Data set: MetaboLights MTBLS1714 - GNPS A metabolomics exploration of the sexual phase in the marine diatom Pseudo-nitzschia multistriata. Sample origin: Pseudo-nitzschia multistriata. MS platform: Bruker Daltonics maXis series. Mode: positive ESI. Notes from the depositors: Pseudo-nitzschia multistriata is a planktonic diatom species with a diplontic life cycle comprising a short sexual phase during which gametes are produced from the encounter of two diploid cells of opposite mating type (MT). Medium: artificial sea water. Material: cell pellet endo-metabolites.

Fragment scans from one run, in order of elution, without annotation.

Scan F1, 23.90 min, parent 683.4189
peak_mz: [683.419,683.541]
y: [100.0,2.3]

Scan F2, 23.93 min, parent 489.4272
peak_mz: [487.359,489.427]
y: [13.2,100.0]

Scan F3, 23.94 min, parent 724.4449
peak_mz: [587.463,683.418,684.422,685.424]
y: [3.9,100.0,48.3,11.4]

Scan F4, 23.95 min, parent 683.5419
peak_mz: [595.374,596.378,613.477,614.481,621.427,636.449,637.452,683.541]
y: [12.0,3.4,4.1,2.4,3.4,14.1,7.6,100.0]

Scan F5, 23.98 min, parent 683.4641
peak_mz: [432.299,595.376,596.378,613.480,614.480,621.426,622.430,623.433,636.451,637.454,638.457]
y: [5.2,52.8,22.2,15.2,5.8,65.0,24.7,5.4,100.0,52.0,9.9]

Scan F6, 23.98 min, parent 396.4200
peak_mz: [396.420]
y: [100.0]

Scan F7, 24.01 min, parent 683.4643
peak_mz: [432.299,595.375,596.379,597.381,613.479,614.482,621.426,622.432,636.450,637.454,638.457,681.528]
y: [6.0,45.4,24.2,5.8,6.9,3.5,18.9,8.1,100.0,48.6,7.5,4.1]

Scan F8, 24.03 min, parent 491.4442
peak_mz: [235.166,489.428,491.443]
y: [6.8,9.4,100.0]

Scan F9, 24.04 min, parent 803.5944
peak_mz: [803.594]
y: [100.0]

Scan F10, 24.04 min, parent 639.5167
peak_mz: [639.407,639.516]
y: [2.1,100.0]

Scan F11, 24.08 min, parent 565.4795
peak_mz: [90.977,95.087,105.070,226.952,281.209,282.212,444.374,565.480]
y: [4.9,2.8,4.1,21.9,65.2,10.3,3.9,100.0]

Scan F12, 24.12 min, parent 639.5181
peak_mz: [637.499,639.516]
y: [3.5,100.0]
